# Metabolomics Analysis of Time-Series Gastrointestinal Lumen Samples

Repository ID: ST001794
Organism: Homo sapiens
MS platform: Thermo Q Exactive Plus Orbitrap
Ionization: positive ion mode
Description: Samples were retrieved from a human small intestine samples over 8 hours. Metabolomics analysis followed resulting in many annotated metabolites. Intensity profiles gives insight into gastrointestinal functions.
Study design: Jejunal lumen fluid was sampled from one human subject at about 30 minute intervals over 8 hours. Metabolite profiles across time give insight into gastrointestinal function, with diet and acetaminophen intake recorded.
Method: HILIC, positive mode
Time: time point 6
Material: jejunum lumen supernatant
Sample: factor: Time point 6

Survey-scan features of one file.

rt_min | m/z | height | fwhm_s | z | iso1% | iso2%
8.01 | 212.2127 | 2.3e5 | 19 | - | - | -
8.02 | 219.1346 | 4.4e5 | 3 | - | - | -
8.02 | 333.0801 | 2.4e5 | 3 | - | - | -
8.03 | 186.1972 | 1.6e5 | 8 | - | - | -
8.04 | 185.1654 | 3.7e5 | 27 | - | - | -
8.04 | 261.1451 | 3.3e5 | 4 | - | - | -
8.04 | 122.0815 | 2.4e5 | 4 | - | - | -
8.04 | 260.1520 | 2.3e5 | 17 | - | - | -
8.05 | 141.1390 | 1.7e6 | 33 | - | - | -
8.05 | 187.1082 | 1.5e6 | 2 | 1 | 10 | -
8.05 | 96.0810 | 5.5e5 | 62 | - | - | -
8.05 | 74.1083 | 4.5e5 | 5 | - | - | -
8.05 | 77.0388 | 1.6e6 | 39 | 1 | 9 | -
8.05 | 83.0606 | 7.0e5 | 8 | - | - | -
8.05 | 214.1465 | 5.9e5 | 4 | - | - | -
8.06 | 115.1233 | 2.1e6 | 17 | - | - | -
8.06 | 70.0654 | 2.0e6 | 3 | - | - | -
8.06 | 72.0810 | 1.8e6 | 3 | - | - | -
8.06 | 214.0358 | 4.8e5 | 2 | - | - | -
8.06 | 157.1340 | 2.8e5 | 30 | - | - | -
8.07 | 210.1972 | 1.7e6 | 19 | 1 | 13 | -
8.07 | 100.1123 | 8.1e5 | 2 | - | - | -
8.07 | 112.0953 | 3.6e5 | 32 | - | - | -
8.08 | 307.1009 | 1.5e5 | 3 | - | - | -
8.09 | 218.9881 | 7.0e5 | 2 | - | - | -
8.09 | 214.0319 | 5.5e5 | 2 | - | - | -
8.09 | 175.1082 | 2.8e5 | 4 | - | - | -
8.09 | 316.1013 | 2.2e5 | 3 | - | - | -
8.09 | 240.9702 | 2.0e5 | 2 | - | - | -
8.09 | 118.0654 | 2.3e6 | 3 | - | - | -
8.09 | 256.0825 | 5.7e5 | 2 | - | - | -
8.09 | 245.0752 | 2.5e5 | 3 | - | - | -
8.09 | 159.1497 | 2.0e5 | 19 | - | - | -
8.09 | 124.0397 | 1.8e5 | 2 | - | - | -
8.10 | 327.0921 | 2.1e6 | 3 | 1 | 12 | -
8.10 | 72.0810 | 1.8e6 | 2 | - | - | -
8.10 | 305.1102 | 5.3e5 | 3 | - | - | -
8.10 | 360.1513 | 2.2e5 | 5 | - | - | -
8.12 | 70.0654 | 1.4e6 | 4 | - | - | -
8.12 | 122.0967 | 7.0e5 | 14 | - | - | -
8.12 | 260.1613 | 3.1e5 | 2 | - | - | -
8.12 | 132.0659 | 2.7e5 | 6 | - | - | -
8.12 | 318.1669 | 2.1e5 | 3 | - | - | -
8.13 | 219.1344 | 3.7e5 | 5 | - | - | -
8.13 | 261.1452 | 3.0e5 | 3 | - | - | -
8.13 | 303.1673 | 2.2e5 | 2 | - | - | -
8.13 | 388.1826 | 2.2e5 | 4 | - | - | -
8.13 | 276.1565 | 1.7e5 | 3 | - | - | -
8.13 | 367.1221 | 1.7e5 | 4 | - | - | -
8.14 | 117.1389 | 9.1e5 | 31 | - | - | -
8.14 | 214.1128 | 1.6e5 | 4 | - | - | -
8.15 | 116.1074 | 1.9e6 | 4 | - | - | -
8.15 | 142.0042 | 2.1e5 | 33 | - | - | -
8.16 | 102.1280 | 1.8e6 | 9 | - | - | -
8.16 | 100.1123 | 7.5e5 | 7 | - | - | -
8.16 | 320.1825 | 5.2e5 | 3 | - | - | -
8.16 | 83.0606 | 7.3e5 | 4 | - | - | -
8.16 | 431.3852 | 2.7e5 | 13 | - | - | -
8.16 | 290.1720 | 2.2e5 | 3 | - | - | -
8.16 | 494.8127 | 1.6e5 | 15 | - | - | -
8.19 | 270.1817 | 4.4e5 | 4 | - | - | -
8.19 | 179.0598 | 2.4e5 | 2 | - | - | -
8.19 | 317.1828 | 1.6e5 | 3 | - | - | -
8.20 | 269.1847 | 2.3e6 | 2 | - | - | -
8.20 | 266.1660 | 1.9e6 | 2 | - | - | -
8.20 | 154.0591 | 1.9e6 | 3 | - | - | -
8.20 | 139.0673 | 1.4e6 | 2 | - | - | -
8.20 | 136.0485 | 7.0e5 | 3 | - | - | -
8.20 | 214.0340 | 6.5e5 | 9 | 1 | 8 | -
8.20 | 291.1666 | 6.1e5 | 2 | - | - | -
8.20 | 288.1479 | 4.8e5 | 2 | - | - | -
8.20 | 499.1949 | 4.4e5 | 3 | - | - | -
8.20 | 263.1472 | 3.7e5 | 2 | - | - | -
8.20 | 173.0520 | 3.7e5 | 2 | - | - | -
8.20 | 378.2296 | 3.1e5 | 2 | - | - | -
8.20 | 74.0991 | 3.1e5 | 4 | - | - | -
8.20 | 469.1845 | 2.8e5 | 3 | - | - | -
8.20 | 250.1923 | 1.7e5 | 2 | - | - | -
8.20 | 496.1757 | 1.6e5 | 3 | - | - | -
8.20 | 136.0931 | 6.3e5 | 3 | - | - | -
8.20 | 133.0742 | 2.5e5 | 2 | - | - | -
8.20 | 348.1776 | 2.2e5 | 2 | - | - | -
8.21 | 90.0552 | 1.7e6 | 3 | - | - | -
8.21 | 268.1274 | 3.7e5 | 3 | - | - | -
8.21 | 217.1300 | 3.0e5 | 3 | - | - | -
8.21 | 303.1459 | 1.9e5 | 3 | - | - | -
8.22 | 72.0810 | 1.5e6 | 3 | - | - | -
8.22 | 227.1010 | 9.1e5 | 2 | 1 | 7 | -
8.22 | 205.1187 | 7.6e5 | 2 | - | - | -
8.22 | 293.0851 | 7.5e5 | 4 | 1 | 8 | -
8.22 | 138.0442 | 5.9e5 | 3 | - | - | -
8.22 | 419.1169 | 5.3e5 | 6 | 1 | 10 | -
8.22 | 319.0644 | 4.0e5 | 5 | - | - | -
8.22 | 260.1611 | 2.7e5 | 2 | - | - | -
8.22 | 342.1570 | 2.7e5 | 3 | - | - | -
8.22 | 146.0815 | 2.4e5 | 3 | - | - | -
8.22 | 333.1163 | 2.3e5 | 2 | - | - | -
8.22 | 282.1430 | 2.3e5 | 2 | - | - | -
8.23 | 118.0865 | 2.2e6 | 7 | - | - | -
8.23 | 134.0815 | 1.4e6 | 1 | - | - | -
8.23 | 245.0751 | 7.7e5 | 2 | - | - | -
8.23 | 137.0380 | 5.8e5 | 5 | - | - | -
8.23 | 214.1457 | 5.8e5 | 3 | - | - | -
8.23 | 305.0851 | 4.8e5 | 4 | - | - | -
8.23 | 323.0957 | 3.8e5 | 2 | - | - | -
8.23 | 74.1079 | 3.3e5 | 5 | - | - | -
8.23 | 203.0531 | 2.9e5 | 3 | - | - | -
8.23 | 449.1277 | 2.3e5 | 5 | - | - | -
8.23 | 381.0802 | 2.0e5 | 6 | - | - | -
8.23 | 270.1458 | 1.7e5 | 4 | - | - | -
8.24 | 377.1063 | 2.1e5 | 5 | - | - | -
8.24 | 228.1967 | 1.7e5 | 30 | - | - | -
8.24 | 254.1118 | 7.0e5 | 3 | 1 | 7 | -
8.25 | 266.1606 | 5.6e5 | 3 | - | - | -
8.25 | 232.1299 | 4.2e5 | 3 | - | - | -
8.25 | 74.0994 | 3.3e5 | 2 | - | - | -
8.26 | 102.1280 | 1.7e6 | 3 | - | - | -
8.26 | 553.2605 | 2.4e5 | 3 | - | - | -
8.26 | 531.2787 | 2.3e5 | 2 | - | - | -
8.27 | 269.1616 | 9.4e5 | 3 | 1 | 15 | -
8.28 | 214.1477 | 6.3e5 | 22 | 1 | 11 | -
8.28 | 316.1246 | 3.2e5 | 3 | - | - | -
8.28 | 72.0810 | 1.5e6 | 3 | - | - | -
8.28 | 321.0800 | 1.3e6 | 3 | 1 | 12 | -
8.28 | 307.1007 | 7.5e5 | 3 | - | - | -
8.28 | 247.1296 | 5.1e5 | 3 | - | - | -
8.28 | 375.1885 | 4.1e5 | 3 | 1 | 19 | -
8.28 | 150.0765 | 3.9e5 | 6 | - | - | -
8.28 | 132.0658 | 3.1e5 | 10 | - | - | -
8.28 | 343.0619 | 2.5e5 | 3 | - | - | -
8.28 | 281.0875 | 2.4e5 | 3 | - | - | -
8.28 | 388.1823 | 2.3e5 | 5 | 1 | 11 | -
8.28 | 397.1702 | 2.2e5 | 2 | - | - | -
8.28 | 344.1559 | 1.9e5 | 3 | - | - | -
8.28 | 281.1139 | 1.7e5 | 2 | - | - | -
8.29 | 244.0935 | 2.5e5 | 3 | - | - | -
8.29 | 320.1824 | 1.6e5 | 3 | - | - | -
8.31 | 279.0485 | 1.6e5 | 3 | - | - | -
8.33 | 75.0999 | 1.8e6 | 2 | - | - | -
8.33 | 129.1025 | 4.2e5 | 5 | - | - | -
8.33 | 358.1717 | 2.2e5 | 9 | - | - | -
8.34 | 129.0661 | 1.3e6 | 2 | - | - | -
8.34 | 115.1233 | 1.3e6 | 5 | - | - | -
8.34 | 118.0616 | 2.9e5 | 3 | - | - | -
8.34 | 306.1668 | 2.2e5 | 3 | - | - | -
8.34 | 330.1403 | 1.8e5 | 7 | - | - | -
8.34 | 156.9641 | 1.8e5 | 5 | - | - | -
8.35 | 72.0810 | 1.4e6 | 2 | - | - | -
8.35 | 114.0917 | 1.1e6 | 22 | - | - | -
8.35 | 83.0606 | 7.8e5 | 10 | - | - | -
8.35 | 95.0494 | 5.3e5 | 30 | 1 | 6 | -
8.35 | 214.0351 | 5.1e5 | 7 | - | - | -
8.35 | 119.0688 | 2.9e5 | 106 | - | - | -
8.35 | 90.9769 | 1.9e5 | 7 | - | - | -
8.35 | 397.1720 | 1.7e5 | 3 | - | - | -
8.36 | 246.1456 | 2.2e5 | 3 | - | - | -
8.37 | 125.0972 | 6.2e5 | 1 | - | - | -
8.37 | 217.1189 | 5.3e5 | 3 | - | - | -
8.37 | 206.1030 | 4.6e5 | 3 | - | - | -
8.38 | 120.0658 | 1.1e6 | 2 | - | - | -
8.38 | 266.1607 | 1.0e6 | 3 | 1 | 10 | -
8.38 | 144.0659 | 2.5e5 | 3 | - | - | -
8.38 | 319.0645 | 2.0e5 | 2 | - | - | -
8.39 | 161.0925 | 5.8e5 | 2 | - | - | -
8.39 | 164.0298 | 2.9e5 | 4 | - | - | -
8.39 | 102.0552 | 2.0e5 | 4 | - | - | -
8.40 | 72.0810 | 1.4e6 | 4 | 1 | 7 | -
8.40 | 269.1617 | 6.6e5 | 4 | 1 | 11 | -
8.40 | 173.0926 | 6.3e5 | 3 | - | - | -
8.40 | 169.0612 | 6.3e5 | 4 | - | - | -
8.40 | 107.0866 | 4.3e5 | 4 | - | - | -
8.40 | 79.0916 | 3.9e5 | 4 | - | - | -
8.40 | 203.1143 | 3.9e5 | 3 | - | - | -
8.40 | 310.1404 | 3.4e5 | 3 | - | - | -
8.40 | 293.0851 | 3.2e5 | 4 | - | - | -
8.40 | 489.2835 | 2.0e5 | 3 | 2 | 42 | -
8.41 | 162.0765 | 5.5e5 | 13 | - | - | -
8.41 | 244.1300 | 5.0e5 | 2 | - | - | -
8.41 | 351.1271 | 2.7e5 | 3 | - | - | -
8.41 | 332.1226 | 2.2e5 | 2 | - | - | -
8.41 | 112.0872 | 2.1e5 | 4 | - | - | -
8.42 | 122.0967 | 8.0e5 | 22 | - | - | -
8.42 | 269.1139 | 2.3e5 | 3 | - | - | -
8.42 | 247.1297 | 2.0e5 | 3 | - | - | -
8.43 | 102.1280 | 1.6e6 | 12 | - | - | -
8.43 | 116.1073 | 1.4e6 | 34 | - | - | -
8.43 | 115.1233 | 1.1e6 | 6 | - | - | -
8.44 | 355.1596 | 1.5e5 | 2 | - | - | -
8.44 | 333.1779 | 3.2e5 | 3 | - | - | -
8.44 | 195.1232 | 2.4e5 | 132 | - | - | -
8.45 | 72.0810 | 1.4e6 | 6 | - | - | -
8.45 | 74.1083 | 2.7e5 | 11 | - | - | -
8.46 | 161.0924 | 6.1e5 | 3 | - | - | -
8.46 | 527.3564 | 1.8e5 | 2 | - | - | -
8.48 | 273.1089 | 7.6e5 | 3 | 1 | 13 | -
8.48 | 205.1188 | 3.2e5 | 3 | - | - | -
8.48 | 362.1667 | 2.0e5 | 1 | - | - | -
8.48 | 401.2880 | 2.0e5 | 4 | - | - | -
8.48 | 92.0371 | 1.6e5 | 2 | - | - | -
8.48 | 416.1421 | 1.5e5 | 2 | - | - | -
8.49 | 390.1982 | 7.3e5 | 3 | 1 | 15 | -
8.49 | 183.0868 | 6.9e5 | 4 | 1 | 6 | -
8.49 | 306.1669 | 1.8e5 | 3 | - | - | -
8.50 | 332.1560 | 2.3e5 | 4 | - | - | -
8.51 | 251.1763 | 3.2e5 | 5 | - | - | -
8.52 | 360.1873 | 4.3e5 | 5 | 1 | 10 | -
8.52 | 76.0395 | 3.8e5 | 3 | - | - | -
8.52 | 202.0693 | 2.5e5 | 3 | - | - | -
8.52 | 120.0035 | 2.5e5 | 2 | - | - | -
8.52 | 258.1107 | 1.9e5 | 3 | - | - | -
8.52 | 214.0664 | 1.7e5 | 4 | - | - | -
8.52 | 214.1474 | 6.0e5 | 10 | - | - | -
8.52 | 173.0925 | 3.3e5 | 5 | - | - | -
8.52 | 700.3531 | 1.8e5 | 3 | 1 | 53 | -
8.53 | 305.0851 | 1.7e5 | 2 | - | - | -
8.54 | 224.1135 | 1.2e6 | 7 | 1 | 11 | -
8.54 | 311.1333 | 1.9e5 | 3 | - | - | -
8.55 | 352.1985 | 1.8e5 | 5 | - | - | -
8.56 | 102.1280 | 1.5e6 | 5 | - | - | -
8.56 | 325.1137 | 8.1e5 | 3 | 1 | 11 | -
8.56 | 85.0286 | 6.0e5 | 3 | - | - | -
8.56 | 127.0393 | 5.5e5 | 3 | - | - | -
8.56 | 246.1456 | 5.0e5 | 3 | 1 | 8 | -
8.56 | 145.0499 | 4.9e5 | 3 | - | - | -
8.56 | 163.0606 | 2.3e5 | 3 | - | - | -
8.56 | 198.0979 | 1.7e5 | 3 | - | - | -
8.56 | 75.1000 | 1.6e6 | 9 | - | - | -
8.56 | 381.0804 | 8.4e5 | 4 | 1 | 16 | -
8.56 | 707.2231 | 7.0e5 | 3 | 1 | 33 | -
8.56 | 100.1123 | 5.9e5 | 5 | 1 | 7 | -
8.56 | 180.0872 | 4.9e5 | 14 | - | - | -
8.56 | 97.0287 | 4.5e5 | 3 | - | - | -
8.56 | 91.2746 | 3.4e5 | 4 | - | - | -
8.56 | 343.1242 | 2.7e5 | 3 | - | - | -
8.56 | 206.1029 | 2.7e5 | 7 | - | - | -
8.56 | 289.0926 | 2.2e5 | 3 | - | - | -
8.56 | 91.2764 | 2.0e5 | 4 | - | - | -
8.56 | 445.0497 | 1.6e5 | 3 | - | - | -
8.57 | 115.1233 | 1.2e6 | 6 | - | - | -
8.57 | 214.1499 | 5.3e5 | 4 | - | - | -
8.57 | 433.0939 | 1.9e5 | 5 | - | - | -
8.58 | 74.1087 | 2.2e5 | 3 | - | - | -
8.58 | 303.1194 | 1.9e5 | 3 | - | - | -
8.59 | 72.0811 | 1.5e6 | 3 | - | - | -
8.59 | 122.0967 | 8.4e5 | 9 | - | - | -
8.60 | 245.1139 | 6.6e5 | 3 | - | - | -
8.60 | 263.0746 | 2.9e5 | 3 | - | - | -
8.60 | 310.1404 | 2.0e5 | 2 | - | - | -
8.61 | 72.0810 | 1.6e6 | 11 | - | - | -
8.61 | 191.1031 | 2.0e5 | 4 | - | - | -
8.62 | 337.1115 | 1.9e6 | 5 | 1 | 11 | 4
8.62 | 115.1233 | 1.1e6 | 3 | - | - | -
8.62 | 214.0303 | 5.7e5 | 8 | - | - | -
8.62 | 98.0967 | 2.8e5 | 52 | - | - | -
8.63 | 287.2449 | 3.9e5 | 3 | 1 | 20 | -
8.64 | 100.1123 | 6.1e5 | 51 | - | - | -
8.65 | 367.1222 | 1.0e6 | 4 | 1 | 17 | -
8.65 | 205.0688 | 4.3e5 | 6 | - | - | -
8.65 | 79.0214 | 3.1e5 | 44 | - | - | -
8.65 | 379.1222 | 2.6e5 | 3 | - | - | -
8.66 | 122.0967 | 7.9e5 | 2 | - | - | -
8.66 | 389.1861 | 2.1e5 | 3 | 1 | 43 | -
8.67 | 214.0337 | 6.5e5 | 8 | 1 | 12 | -
8.67 | 205.1188 | 2.0e5 | 4 | - | - | -
8.67 | 166.0537 | 7.0e5 | 4 | - | - | -
8.68 | 247.0586 | 3.1e5 | 2 | - | - | -
8.68 | 174.1040 | 2.5e5 | 4 | - | - | -
8.68 | 286.1516 | 1.6e5 | 3 | - | - | -
8.70 | 622.2101 | 1.1e6 | 4 | 1 | 21 | 11
8.70 | 367.1509 | 6.5e5 | 3 | 1 | 20 | -
8.70 | 220.1063 | 3.3e5 | 3 | - | - | -
8.71 | 296.0670 | 6.3e5 | 3 | - | - | -
8.71 | 154.1343 | 5.8e5 | 3 | - | - | -
8.71 | 64.5263 | 5.1e5 | 3 | - | - | -
8.71 | 537.1961 | 5.0e5 | 2 | - | - | -
8.71 | 214.1448 | 4.8e5 | 5 | - | - | -
8.71 | 389.1328 | 4.8e5 | 3 | - | - | -
8.71 | 232.1299 | 3.5e5 | 2 | - | - | -
8.71 | 64.5273 | 3.2e5 | 3 | - | - | -
8.71 | 221.0192 | 2.2e5 | 3 | - | - | -
8.71 | 592.1991 | 1.6e5 | 3 | - | - | -
8.71 | 84.0446 | 8.1e5 | 4 | - | - | -
8.71 | 104.1072 | 6.4e5 | 3 | - | - | -
8.71 | 515.2142 | 3.4e5 | 2 | - | - | -
8.71 | 292.1036 | 2.3e5 | 2 | - | - | -
8.71 | 314.0854 | 2.2e5 | 3 | - | - | -
8.71 | 453.1754 | 1.9e5 | 3 | - | - | -
8.71 | 214.1129 | 1.6e5 | 2 | - | - | -
8.72 | 77.0388 | 1.7e6 | 36 | 1 | 8 | -
8.72 | 169.0588 | 1.6e6 | 4 | 1 | 8 | -
8.72 | 151.1020 | 1.6e6 | 4 | - | - | -
8.72 | 102.1280 | 1.6e6 | 10 | - | - | -
8.72 | 134.0753 | 1.3e6 | 3 | - | - | -
8.72 | 89.0760 | 9.8e5 | 3 | - | - | -
8.72 | 88.0697 | 9.0e5 | 3 | - | - | -
8.72 | 173.0840 | 4.8e5 | 3 | - | - | -
8.72 | 325.1911 | 3.6e5 | 2 | - | - | -
8.72 | 320.1598 | 2.6e5 | 2 | - | - | -
8.72 | 106.1026 | 2.6e5 | 3 | - | - | -
8.72 | 87.0635 | 2.6e5 | 3 | - | - | -
8.72 | 190.0640 | 1.9e5 | 3 | - | - | -
8.72 | 268.1398 | 1.8e5 | 2 | - | - | -
8.73 | 203.1032 | 1.4e6 | 3 | 1 | 12 | -
8.73 | 156.0797 | 3.2e5 | 4 | - | - | -
8.73 | 150.0765 | 3.1e5 | 3 | - | - | -
8.73 | 191.0408 | 2.0e5 | 6 | - | - | -
8.73 | 157.0637 | 1.9e5 | 4 | - | - | -
8.74 | 122.0967 | 8.5e5 | 7 | - | - | -
8.74 | 361.0750 | 1.9e5 | 3 | - | - | -
8.74 | 342.1407 | 1.8e5 | 11 | - | - | -
8.75 | 323.0959 | 6.1e5 | 5 | 1 | 6 | -
8.75 | 196.0723 | 4.6e5 | 5 | - | - | -
8.75 | 516.2071 | 1.8e5 | 4 | - | - | -
8.75 | 74.0854 | 1.6e5 | 1 | - | - | -
8.77 | 118.0654 | 2.3e6 | 7 | - | - | -
8.78 | 353.1065 | 1.2e6 | 3 | 1 | 14 | -
8.78 | 205.0688 | 4.0e5 | 5 | - | - | -
8.78 | 449.1276 | 2.5e5 | 6 | - | - | -
8.78 | 244.1300 | 1.6e6 | 2 | 1 | 13 | -
8.78 | 115.1233 | 9.9e5 | 6 | - | - | -
8.78 | 266.1244 | 6.8e5 | 10 | 1 | 6 | -
8.78 | 252.0961 | 3.6e5 | 3 | - | - | -
8.78 | 91.0584 | 3.0e5 | 3 | - | - | -
8.78 | 230.1145 | 2.4e5 | 6 | - | - | -
8.78 | 182.0929 | 2.2e5 | 2 | - | - | -
8.79 | 106.0502 | 7.6e5 | 2 | - | - | -
8.79 | 63.0635 | 6.7e5 | 4 | - | - | -
8.79 | 153.0330 | 4.1e5 | 4 | - | - | -
8.79 | 366.2147 | 2.4e5 | 3 | - | - | -
8.79 | 624.2248 | 1.6e5 | 2 | - | - | -
8.79 | 108.0627 | 1.6e5 | 3 | - | - | -
8.80 | 72.0810 | 1.6e6 | 4 | - | - | -
8.80 | 451.1861 | 6.9e5 | 4 | 1 | 21 | -
8.80 | 453.2020 | 5.0e5 | 3 | 1 | 9 | -
8.80 | 383.0960 | 4.2e5 | 4 | - | - | -
8.80 | 707.2234 | 3.4e5 | 8 | - | - | -
8.80 | 258.1457 | 2.1e5 | 3 | - | - | -
8.80 | 91.7785 | 2.1e5 | 4 | - | - | -
8.80 | 91.2746 | 2.1e5 | 9 | - | - | -
8.81 | 709.2388 | 4.4e5 | 3 | 1 | 32 | -
8.81 | 385.2567 | 3.6e5 | 8 | 1 | 32 | -
8.81 | 191.1032 | 2.9e5 | 3 | - | - | -
8.81 | 711.2544 | 2.2e5 | 3 | - | - | -
8.81 | 357.2505 | 2.2e5 | 10 | - | - | -
8.82 | 360.1510 | 2.0e6 | 6 | 1 | 13 | -
8.82 | 388.1824 | 1.6e6 | 5 | 1 | 16 | -
8.82 | 390.1982 | 1.1e6 | 3 | 1 | 16 | -
8.82 | 183.0868 | 9.9e5 | 4 | 1 | 4 | -
8.82 | 362.1667 | 3.0e5 | 3 | - | - | -
8.82 | 129.0550 | 1.8e5 | 4 | - | - | -
8.83 | 293.0852 | 7.5e5 | 6 | 1 | 10 | -
8.84 | 163.1333 | 9.5e5 | 120 | - | - | -
8.84 | 325.1138 | 2.7e5 | 6 | - | - | -
8.84 | 142.0042 | 1.8e5 | 12 | - | - | -
8.85 | 136.0800 | 1.3e6 | 2 | - | - | -
8.85 | 467.2238 | 2.0e5 | 3 | - | - | -
8.86 | 177.0252 | 2.0e5 | 5 | - | - | -
8.86 | 478.1973 | 1.6e5 | 3 | - | - | -
8.86 | 297.1178 | 3.3e5 | 3 | - | - | -
8.86 | 74.1082 | 2.1e5 | 8 | - | - | -
8.87 | 136.0800 | 1.7e6 | 2 | 1 | 3 | -
8.87 | 72.0811 | 1.4e6 | 3 | - | - | -
8.87 | 155.0431 | 1.4e6 | 4 | - | - | -
8.87 | 75.1002 | 1.2e6 | 3 | - | - | -
8.87 | 158.0620 | 1.1e6 | 3 | - | - | -
8.87 | 381.0805 | 6.8e5 | 10 | - | - | -
8.87 | 88.0697 | 3.7e5 | 1 | - | - | -
8.87 | 377.0703 | 2.8e5 | 4 | - | - | -
8.87 | 275.1260 | 2.6e5 | 4 | - | - | -
8.87 | 303.1673 | 2.3e5 | 3 | - | - | -
8.87 | 217.1549 | 2.2e5 | 2 | - | - | -
8.87 | 340.1989 | 2.2e5 | 3 | - | - | -
8.87 | 359.2665 | 1.9e5 | 3 | - | - | -
8.87 | 331.2348 | 1.7e5 | 2 | - | - | -
8.87 | 275.1357 | 1.6e5 | 3 | - | - | -
8.88 | 118.0654 | 2.3e6 | 2 | - | - | -
8.88 | 133.0612 | 2.1e6 | 4 | 1 | 5 | -
8.88 | 135.0816 | 1.7e6 | 2 | 1 | 5 | 4
8.88 | 346.1620 | 1.7e6 | 2 | 1 | 16 | -
8.88 | 322.1883 | 1.3e6 | 7 | 1 | 19 | -
8.88 | 361.1993 | 1.1e6 | 3 | 1 | 19 | -
8.88 | 180.0872 | 8.4e5 | 11 | 1 | 5 | -
8.88 | 319.1410 | 7.5e5 | 4 | 1 | 16 | -
8.88 | 493.1968 | 5.0e5 | 3 | 1 | 25 | -
8.88 | 495.2111 | 4.2e5 | 3 | 1 | 26 | -
8.88 | 89.0760 | 4.1e5 | 3 | - | - | -
8.88 | 107.0866 | 3.2e5 | 2 | - | - | -
8.88 | 290.1356 | 2.4e5 | 3 | - | - | -
8.88 | 355.1600 | 1.9e5 | 3 | - | - | -
8.88 | 312.1175 | 1.6e5 | 3 | - | - | -
8.88 | 734.4102 | 1.6e5 | 2 | - | - | -
8.89 | 133.0691 | 2.2e6 | 3 | 1 | 7 | 7
8.89 | 87.0635 | 1.3e6 | 3 | - | - | -
8.89 | 162.0765 | 9.8e5 | 12 | 1 | 5 | -
8.89 | 152.0831 | 7.2e5 | 3 | - | - | -
8.89 | 150.0735 | 6.9e5 | 3 | - | - | -
8.89 | 105.0741 | 6.7e5 | 3 | - | - | -
8.89 | 130.0503 | 6.1e5 | 3 | - | - | -
8.89 | 173.0618 | 5.7e5 | 2 | - | - | -
8.89 | 86.0572 | 5.7e5 | 3 | - | - | -
